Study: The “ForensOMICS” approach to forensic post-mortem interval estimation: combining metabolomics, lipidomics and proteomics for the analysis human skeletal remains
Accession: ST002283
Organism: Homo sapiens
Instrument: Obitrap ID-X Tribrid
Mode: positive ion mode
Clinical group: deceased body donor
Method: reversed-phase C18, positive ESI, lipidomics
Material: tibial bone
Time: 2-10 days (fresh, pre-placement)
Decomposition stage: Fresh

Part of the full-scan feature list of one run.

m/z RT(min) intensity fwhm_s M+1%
866.673 11.62 5.8e5 7 -
656.455 11.62 5.7e5 3 130
483.378 11.63 1.9e6 24 -
510.035 11.63 1.2e6 6 -
651.792 11.63 8.2e5 6 -
493.986 11.63 6.4e5 15 -
461.365 11.63 6.0e5 12 -
550.922 11.63 5.6e5 5 -
506.394 11.64 7.4e5 11 -
599.883 11.64 6.3e5 5 -
596.380 11.64 6.0e5 14 -
890.781 11.65 1.7e6 6 70
953.821 11.65 1.0e6 12 -
862.749 11.65 8.6e5 4 64
592.421 11.66 2.0e6 27 -
641.779 11.66 7.1e5 11 -
932.826 11.66 6.0e5 10 -
583.746 11.67 6.8e5 17 -
891.685 11.67 6.0e5 7 -
554.395 11.68 7.7e5 20 -
906.775 11.68 1.6e6 5 -
916.797 11.68 1.4e6 2 -
524.710 11.68 1.2e6 6 -
889.767 11.68 7.7e5 8 -
782.718 11.69 1.1e6 5 31
920.771 11.69 1.0e6 7 65
903.734 11.69 7.8e5 9 -
683.502 11.69 5.5e5 15 -
785.665 11.70 1.1e6 5 37
637.116 11.70 9.5e5 27 -
754.693 11.71 1.1e6 5 -
671.130 11.71 6.2e5 10 -
811.680 11.72 2.1e6 6 61
508.327 11.72 9.3e5 19 89
930.813 11.72 8.6e5 10 66
523.337 11.72 7.9e5 20 -
621.896 11.72 6.7e5 11 -
964.715 11.73 2.3e6 6 -
702.538 11.73 2.2e6 6 -
1008.742 11.73 2.2e6 6 -
548.729 11.73 2.0e6 23 -
866.100 11.73 1.8e6 11 -
491.376 11.73 1.8e6 27 -
700.629 11.73 1.6e6 14 49
568.736 11.73 1.4e6 15 -
638.974 11.73 1.2e6 20 -
902.629 11.73 1.2e6 9 -
790.590 11.73 1.2e6 7 -
640.537 11.73 1.2e6 11 45
627.438 11.73 1.1e6 5 -
773.620 11.73 1.1e6 5 -
1185.850 11.73 8.6e5 6 53
875.788 11.73 7.8e5 4 -
1082.805 11.73 7.4e5 5 -
601.472 11.73 7.3e5 5 -
557.446 11.73 7.1e5 6 -
596.714 11.73 6.8e5 11 -
645.498 11.73 6.4e5 10 -
936.768 11.73 6.4e5 7 -
602.946 11.73 6.2e5 16 -
906.701 11.73 6.0e5 10 -
568.480 11.73 5.9e5 12 -
629.470 11.73 5.7e5 10 -
563.070 11.74 2.4e6 24 -
683.001 11.74 2.1e6 11 -
636.782 11.74 1.7e6 25 -
580.431 11.74 1.5e6 22 -
597.752 11.74 1.4e6 6 -
563.739 11.74 1.3e6 29 -
567.363 11.74 1.1e6 3 -
798.001 11.74 9.3e5 11 -
582.038 11.74 8.5e5 13 -
842.027 11.74 7.7e5 2 -
598.421 11.74 6.5e5 13 -
954.153 11.74 6.5e5 4 -
681.143 11.74 5.8e5 4 -
750.515 11.74 5.4e5 7 -
952.817 11.76 2.4e6 4 -
837.695 11.76 2.1e6 7 53
951.808 11.76 2.0e6 7 -
940.797 11.76 2.0e6 5 52
891.705 11.76 1.6e6 5 62
978.834 11.76 1.4e6 5 64
929.743 11.76 9.2e5 5 35
611.055 11.76 8.8e5 11 -
917.719 11.76 8.5e5 6 87
955.759 11.76 8.1e5 11 -
504.369 11.76 7.3e5 14 -
639.475 11.76 6.9e5 3 -
652.126 11.76 6.1e5 3 -
903.131 11.76 6.0e5 6 -
519.713 11.77 7.0e5 24 -
863.711 11.80 9.6e5 8 67
593.090 11.81 1.2e6 26 -
578.415 11.81 1.1e6 18 -
464.301 11.81 5.7e5 23 -
886.787 11.82 1.7e6 8 80
539.051 11.82 1.5e6 17 -
728.660 11.82 1.2e6 13 60
708.513 11.82 8.4e5 14 -
